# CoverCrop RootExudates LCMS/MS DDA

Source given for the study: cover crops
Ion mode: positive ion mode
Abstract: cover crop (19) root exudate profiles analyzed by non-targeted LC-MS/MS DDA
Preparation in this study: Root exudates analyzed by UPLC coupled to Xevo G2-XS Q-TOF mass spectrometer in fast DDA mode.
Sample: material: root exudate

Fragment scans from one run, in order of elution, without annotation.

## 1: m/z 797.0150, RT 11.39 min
797.011 100
779.949 8
762.393 18
726.166 10
675.904 6
591.224 6
579.231 8
519.251 7
497.319 7
432.842 6
421.297 5
352.182 6
297.143 5
187.073 6

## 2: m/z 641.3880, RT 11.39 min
641.379 100
630.478 48
628.040 62
541.957 55
488.904 51
468.119 58
430.675 48
372.876 53
350.710 53
297.227 53
286.186 58
279.146 55
144.081 64
134.093 53

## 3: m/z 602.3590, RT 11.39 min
585.366 34
584.295 28
541.008 100
505.363 38
505.348 55
457.072 34
448.330 31
429.147 28
350.316 54
347.227 35
337.912 28
200.110 27
183.001 30
179.110 39

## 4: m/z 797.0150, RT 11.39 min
797.012 100
755.960 6
728.026 5
715.475 9
699.283 8
673.946 10
642.123 6
639.438 6
633.223 9
622.743 6
613.956 7
564.783 7
472.306 6
412.313 10

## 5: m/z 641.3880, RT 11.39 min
641.379 100
624.388 85
614.361 54
601.231 36
586.227 36
556.319 62
470.842 43
429.237 43
322.181 39
224.110 49
221.110 34
197.790 48
191.129 46
184.083 95

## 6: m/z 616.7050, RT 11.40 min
554.354 100
546.393 60
474.302 69
445.257 57
436.672 95
370.815 57
273.169 67
270.081 55
267.166 98
186.123 55
157.121 52
129.094 55
115.076 52
102.100 79

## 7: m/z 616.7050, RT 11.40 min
599.542 47
598.560 52
581.191 45
564.409 93
471.332 58
401.267 43
388.696 42
285.143 55
274.924 65
272.194 75
213.017 40
185.116 100
123.950 37
115.083 87

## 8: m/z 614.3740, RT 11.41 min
597.397 49
577.286 54
570.204 56
555.335 49
528.743 56
382.871 46
360.154 46
345.185 46
306.711 46
306.287 51
206.037 46
203.143 46
133.089 100
101.090 46

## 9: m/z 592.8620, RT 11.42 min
566.741 34
508.875 42
451.081 30
431.258 36
429.974 38
408.474 29
331.397 41
286.207 31
257.226 30
240.201 29
232.136 29
225.090 44
185.161 32
168.119 100

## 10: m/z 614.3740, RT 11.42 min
516.125 40
461.303 59
415.256 66
403.245 43
401.746 51
389.245 30
387.064 100
348.777 28
346.239 37
320.674 31
311.061 34
278.017 46
259.169 41
119.049 25

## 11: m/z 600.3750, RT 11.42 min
554.323 100
519.216 68
511.340 68
461.287 50
429.298 54
423.230 50
419.234 50
374.305 59
331.190 45
299.176 46
293.198 54
269.230 48
245.143 59
141.030 62

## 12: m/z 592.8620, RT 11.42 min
592.857 100
552.454 34
525.334 31
519.922 25
510.227 55
470.185 25
463.201 27
459.197 30
423.196 51
325.269 25
259.092 26
246.941 34
243.113 31
140.103 27

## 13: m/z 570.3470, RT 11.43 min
525.329 27
433.360 22
371.235 35
363.016 22
350.816 34
340.262 25
327.159 26
273.113 38
222.138 23
216.106 27
139.919 45
133.095 36
133.088 100
89.061 42

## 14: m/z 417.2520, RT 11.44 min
327.173 4
265.166 3
260.156 4
253.172 3
185.082 40
175.029 4
157.014 7
157.006 9
139.005 29
129.019 100
121.104 4
111.010 7
111.003 6
108.058 3

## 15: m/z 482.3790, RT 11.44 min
443.294 12
441.301 19
441.273 100
388.282 8
328.151 13
316.880 11
303.015 10
249.100 6
239.072 15
229.152 8
223.018 11
155.989 14
133.090 17
105.035 12

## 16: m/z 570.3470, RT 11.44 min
503.346 57
448.146 35
447.301 100
431.221 52
380.188 48
371.224 32
191.130 57
134.093 32
133.093 54
133.086 43
115.073 29
112.093 29
89.062 41
89.055 36

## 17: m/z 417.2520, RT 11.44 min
376.256 4
358.263 5
348.757 7
261.129 7
261.085 6
231.092 7
203.097 5
185.084 33
175.021 3
149.031 3
136.137 3
131.056 5
129.018 100
111.015 23

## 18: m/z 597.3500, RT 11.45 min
594.889 57
585.921 73
580.103 63
579.374 53
525.850 51
487.444 80
447.765 75
443.063 51
431.372 49
323.085 65
300.266 69
251.137 100
140.074 84
115.080 57

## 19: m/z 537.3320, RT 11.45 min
533.547 43
499.376 45
491.364 100
469.342 49
449.316 51
435.277 49
420.935 43
367.795 43
349.197 51
309.244 43
256.271 68
217.085 42
192.945 68
89.057 51

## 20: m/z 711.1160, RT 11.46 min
693.499 43
675.446 52
666.417 49
653.304 38
642.335 71
602.664 32
578.398 32
571.285 100
544.966 62
522.269 37
453.217 51
317.205 45
223.172 48
129.070 38

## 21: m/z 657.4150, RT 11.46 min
657.421 100
619.463 12
570.722 20
535.682 9
513.417 10
509.170 10
499.229 14
485.158 9
459.291 52
399.958 9
301.078 16
135.040 11
133.092 17
124.998 10

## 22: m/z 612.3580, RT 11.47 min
594.128 45
587.115 98
562.838 32
495.286 24
492.285 59
438.754 38
399.192 26
393.255 28
349.260 34
297.979 24
252.175 76
249.094 100
229.195 37
191.067 27

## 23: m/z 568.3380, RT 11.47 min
545.255 78
525.849 56
461.907 83
447.199 56
436.305 67
366.213 100
365.165 67
363.212 67
350.255 61
283.257 81
220.138 72
208.137 83
191.097 58
109.103 75

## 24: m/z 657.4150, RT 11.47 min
642.679 51
624.325 57
617.202 77
616.883 53
531.390 51
489.958 57
398.250 45
274.178 45
259.145 62
257.079 100
207.111 87
140.112 47
96.916 49
89.062 72

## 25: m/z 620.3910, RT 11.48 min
592.820 64
573.461 50
478.184 50
453.196 50
421.197 57
420.094 80
405.308 45
386.262 80
385.234 84
348.036 45
320.878 55
308.164 75
259.127 45
117.961 100

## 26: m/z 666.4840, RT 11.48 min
574.987 35
544.054 35
473.296 38
395.241 32
389.334 34
338.989 41
267.163 40
229.061 100
225.111 40
147.054 54
141.075 38
134.099 40
117.096 51
101.070 100

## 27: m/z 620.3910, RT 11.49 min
575.255 100
570.296 44
534.027 51
431.132 64
414.984 36
381.249 71
320.811 36
320.018 36
289.987 56
279.876 60
274.107 49
265.922 49
87.043 40
85.031 45

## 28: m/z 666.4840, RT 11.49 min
666.480 100
649.411 16
599.654 13
581.351 13
492.391 35
476.984 11
235.141 12
206.893 11
179.061 11
172.093 15
159.124 11
133.085 13
116.068 19
115.079 13

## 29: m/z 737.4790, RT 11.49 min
737.479 100
674.359 4
629.003 7
607.880 5
600.451 5
570.677 5
510.293 4
507.217 8
477.752 5
401.223 6
359.132 5
345.241 10
258.817 4
207.100 4

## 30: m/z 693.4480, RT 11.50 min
617.931 67
607.968 71
573.287 52
565.307 67
560.347 67
530.327 60
465.298 71
386.019 55
364.273 69
292.844 52
244.157 100
235.155 52
166.095 90
164.079 76

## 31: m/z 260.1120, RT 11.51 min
246.126 14
246.117 14
245.119 100
219.201 12
216.175 10
201.046 8
195.136 11
150.979 8
136.939 21
124.087 8
107.051 8
94.998 8
58.065 7
55.055 8

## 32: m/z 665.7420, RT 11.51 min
665.736 94
600.378 30
593.709 60
585.325 49
573.285 100
549.404 75
475.078 30
436.212 35
409.178 33
373.158 38
351.174 70
214.986 29
198.125 29
197.155 43

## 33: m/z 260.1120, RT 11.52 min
246.129 10
245.122 100
245.109 22
244.114 13
231.118 9
219.179 8
215.090 9
215.080 9
203.083 11
201.057 11
201.051 10
141.014 10
128.058 8
120.092 17

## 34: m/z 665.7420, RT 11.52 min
665.750 100
658.024 7
656.930 9
654.853 6
648.572 9
560.306 10
380.242 6
347.242 7
322.245 6
231.086 7
214.163 5
209.140 8
207.068 9
146.093 6

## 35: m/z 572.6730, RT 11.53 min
561.355 73
555.277 73
553.337 73
498.651 90
464.951 70
425.659 73
418.347 80
347.004 77
307.196 73
285.118 70
278.943 100
271.066 97
146.092 70
80.951 67

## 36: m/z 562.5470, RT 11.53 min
527.259 22
525.847 22
524.345 49
512.243 44
502.304 20
446.993 23
389.106 20
365.163 30
282.280 20
281.320 47
281.292 100
189.087 27
180.065 42
151.981 19

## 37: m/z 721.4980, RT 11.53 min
721.503 100
708.423 2
699.469 5
681.314 2
536.667 4
509.512 3
417.175 3
281.860 5
257.139 3
227.197 3
184.073 3
133.094 3
117.099 5

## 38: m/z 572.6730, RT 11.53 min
555.265 61
479.152 83
465.353 66
439.222 59
376.285 56
306.284 78
258.105 73
243.208 59
177.061 76
157.122 54
155.099 59
140.967 100
138.090 66
117.098 61

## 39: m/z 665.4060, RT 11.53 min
655.893 38
654.459 69
630.338 87
584.255 56
578.257 60
573.238 46
537.073 40
445.252 38
309.258 88
308.305 48
169.126 100
155.104 44
147.153 38
96.921 37

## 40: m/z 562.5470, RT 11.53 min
533.831 22
430.260 29
414.192 24
404.934 21
369.273 27
360.228 23
296.198 51
281.297 100
250.142 52
210.039 25
206.898 42
142.079 21
139.013 23
129.058 30

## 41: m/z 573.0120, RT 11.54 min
533.209 94
514.932 68
514.395 81
473.337 58
460.323 58
317.266 77
272.966 87
254.191 81
238.014 100
216.136 77
198.867 74
69.070 61

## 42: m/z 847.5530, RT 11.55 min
847.559 100
812.088 9
796.775 7
786.429 12
748.458 10
661.947 6
535.220 6
429.011 6
390.896 6
371.247 6
237.166 7
159.139 6

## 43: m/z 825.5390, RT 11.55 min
825.541 100
807.536 6
784.741 6
768.456 9
742.951 6
726.961 7
673.856 6
664.426 7
570.964 14
552.524 7
458.997 7
413.076 9
383.236 7
133.088 6

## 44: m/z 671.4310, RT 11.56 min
671.439 100
573.805 11
562.356 7
558.840 15
428.091 19
331.221 8
290.814 10
273.149 7
272.724 23
191.071 7
177.118 12
165.929 10
164.122 9
144.071 9

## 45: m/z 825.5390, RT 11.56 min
825.536 100
816.367 3
784.980 5
778.542 9
763.008 10
759.964 4
667.392 4
642.500 4
599.104 3
510.036 4
449.717 4
448.192 3
383.181 4
319.934 4

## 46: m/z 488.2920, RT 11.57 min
479.173 41
458.316 43
442.909 41
419.253 37
343.242 41
339.919 41
301.179 61
253.781 41
253.202 55
222.148 37
180.147 45
167.931 61
139.043 100
93.071 37

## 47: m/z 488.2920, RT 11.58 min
458.315 100
452.270 30
447.278 24
447.242 27
430.300 37
398.192 28
386.248 22
278.214 24
262.170 24
260.951 22
188.001 28
158.967 27
155.007 30
149.056 22

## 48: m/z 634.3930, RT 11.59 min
634.397 100
607.364 9
510.407 7
493.139 5
467.304 5
455.964 6
454.299 16
451.962 5
431.128 6
367.187 9
329.204 7
327.229 8
257.080 7
203.071 6

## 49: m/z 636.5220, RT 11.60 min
608.390 65
602.292 54
596.816 52
596.458 52
554.956 46
530.986 80
467.253 61
437.106 57
387.321 52
368.251 59
328.837 100
277.131 57
146.099 65
113.117 76

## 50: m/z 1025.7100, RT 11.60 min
1025.700 100
1018.011 3
1009.996 6
990.121 6
950.292 4
947.586 4
934.406 5
845.954 5
766.455 3
757.847 6
736.372 3
735.845 3
640.911 4
345.154 4

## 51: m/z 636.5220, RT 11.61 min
615.361 46
608.381 44
601.465 44
596.206 37
589.327 70
501.064 37
464.715 50
393.660 36
383.209 43
360.286 37
147.103 34
119.063 97
108.082 100
73.036 34

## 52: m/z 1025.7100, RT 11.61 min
1025.714 100
1016.468 5
985.939 5
985.007 5
984.736 5
889.970 5
788.039 4
685.214 7
604.975 5
552.079 9
481.312 5
401.767 9
377.139 4
295.695 5

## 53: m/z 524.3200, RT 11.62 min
457.677 44
446.392 33
429.365 44
409.467 32
408.948 31
400.988 100
391.320 29
376.253 49
287.121 32
286.970 32
227.163 37
215.146 57
124.079 33
101.062 29

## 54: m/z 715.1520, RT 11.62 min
687.312 28
656.897 100
620.994 38
547.178 65
526.360 36
516.111 27
465.342 27
459.029 36
440.869 28
315.861 27
289.091 29
275.167 26
170.103 31
133.090 43

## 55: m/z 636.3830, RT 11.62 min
636.384 100
593.240 14
533.103 15
511.348 14
469.342 14
425.329 15
403.182 15
355.244 14
349.083 17
323.725 16
317.898 20
295.069 15
283.279 15
235.131 19

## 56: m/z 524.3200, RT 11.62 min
507.231 100
467.331 70
439.907 54
421.391 56
398.138 56
376.820 49
360.759 58
346.318 95
296.150 51
255.057 56
237.092 77
212.125 54
157.101 49
123.119 49

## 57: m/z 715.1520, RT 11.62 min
715.161 100
680.322 2
632.945 2
578.649 3
575.500 3
541.786 4
435.185 2
359.731 2
289.109 5
221.151 2
214.095 3
171.143 3
167.117 2
157.134 4

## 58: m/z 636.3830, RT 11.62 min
574.899 40
475.860 100
441.068 50
437.203 42
436.266 56
399.366 38
389.177 42
359.669 38
350.187 40
340.115 58
290.171 46
278.900 96
220.064 40
108.058 40

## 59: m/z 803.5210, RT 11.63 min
803.524 100
759.469 2
739.681 2
720.953 2
676.153 3
673.691 2
602.233 2
550.182 3
435.190 2
422.840 2
408.244 2
263.201 2
187.111 2
132.104 5

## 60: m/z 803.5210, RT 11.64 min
803.526 100
782.470 3
719.467 3
715.233 9
696.816 4
678.764 5
634.576 4
583.202 3
525.244 4
451.321 3
429.096 3
393.054 4
221.146 6
205.150 3
